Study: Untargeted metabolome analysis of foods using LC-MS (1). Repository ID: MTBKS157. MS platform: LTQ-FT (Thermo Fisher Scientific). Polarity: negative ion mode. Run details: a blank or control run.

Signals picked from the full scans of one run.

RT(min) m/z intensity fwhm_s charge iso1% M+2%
105.15 772.655 2.1e4 12 1 41 -
105.15 408.789 2.1e4 14 - - -
105.15 920.582 2.0e4 14 - - -
105.15 364.799 1.6e4 14 - - -
105.15 771.573 1.5e4 12 - - -
105.15 335.862 1.4e4 14 - - -
105.15 699.643 1.0e4 12 - - -
105.15 978.479 9.6e3 12 1 30 -
105.15 1066.513 9.3e3 14 - - -
105.15 609.647 8.7e3 14 - - -
105.15 843.503 8.7e3 13 1 31 -
105.15 262.858 6.7e3 22 - - -
105.15 1103.375 6.2e3 13 1 37 -
105.15 769.578 5.6e3 15 - - -
105.15 483.789 5.5e3 14 - - -
105.15 407.782 5.3e3 14 - - -
105.15 623.647 5.3e3 13 1 31 -
105.15 658.639 5.2e3 13 - - -
105.15 989.435 5.2e3 10 1 40 36
105.15 486.785 5.1e3 8 - - -
105.15 552.724 4.7e3 10 - - -
105.15 1124.410 4.6e3 12 - - -
105.15 352.799 4.4e3 14 - - -
105.15 146.938 4.1e3 17 - - -
105.15 957.444 3.9e3 13 1 52 47
105.15 553.713 3.7e3 10 - - -
105.15 1249.308 3.7e3 10 - - -
105.15 1135.368 3.5e3 10 - - -
105.15 406.794 3.2e3 10 - - -
105.15 841.508 3.2e3 13 1 43 -
105.15 1031.444 3.2e3 10 - - -
105.15 681.577 3.1e3 16 - - -
105.15 1358.379 3.0e3 8 - - -
105.15 697.648 2.9e3 14 - - -
105.15 362.804 2.7e3 8 - - -
105.15 607.652 2.7e3 8 - - -
105.15 702.651 2.6e3 13 - - -
105.20 479.712 1.2e4 16 1 10 -
105.20 697.572 7.1e3 16 1 23 29
105.20 308.809 3.3e3 10 - - -
105.24 336.859 2.6e5 22 1 4 3
105.29 613.854 7.9e3 14 - - -
105.29 690.579 7.6e3 25 - - -
105.29 964.837 7.5e3 34 - - -
105.29 962.255 7.0e3 31 - - -
105.29 843.105 6.7e3 334 - - -
105.29 614.745 6.0e3 334 - - -
105.29 789.229 5.8e3 25 - - -
105.29 967.433 5.8e3 31 - - -
105.29 517.720 5.8e3 31 - - -
105.29 750.211 5.7e3 91 - - -
105.29 612.650 5.6e3 85 - - -
105.29 519.215 5.4e3 48 1 35 -
105.29 562.076 5.3e3 51 - - -
105.29 747.093 5.1e3 37 - - -
105.29 959.686 5.1e3 34 - - -
105.29 677.029 4.7e3 54 - - -
105.29 552.470 4.6e3 14 - - -
105.29 424.979 4.5e3 22 - - -
105.29 516.975 4.5e3 34 - - -
105.29 748.649 4.3e3 334 - - -
105.29 675.756 4.1e3 22 - - -
105.29 394.624 4.1e3 11 - - -
105.29 1381.131 3.9e3 16 - - -
105.29 460.393 3.4e3 22 - - -
105.29 610.570 3.2e3 51 - - -
105.29 847.078 3.0e3 34 - - -
105.29 846.080 3.0e3 332 - - -
105.29 502.243 2.8e3 25 - - -
105.29 481.136 2.8e3 66 - - -
105.29 483.725 2.7e3 60 - - -
105.29 966.133 2.6e3 28 - - -
105.29 839.170 2.6e3 331 - - -
105.33 190.928 1.8e4 14 - - -
105.33 690.551 4.3e3 16 - - -
105.33 424.784 3.5e3 25 - - -
105.38 317.864 4.7e3 31 - - -
105.38 307.856 4.3e3 30 - - -
105.38 690.587 4.2e3 22 - - -
105.38 453.787 4.2e3 28 - - -
105.38 541.712 4.0e3 30 - - -
105.38 570.715 3.8e3 30 - - -
105.38 789.239 3.1e3 22 - - -
105.38 469.782 3.0e3 28 - - -
105.38 609.725 2.7e3 19 - - -
105.42 352.854 3.2e3 37 - - -
105.62 613.867 2.9e3 29 - - -
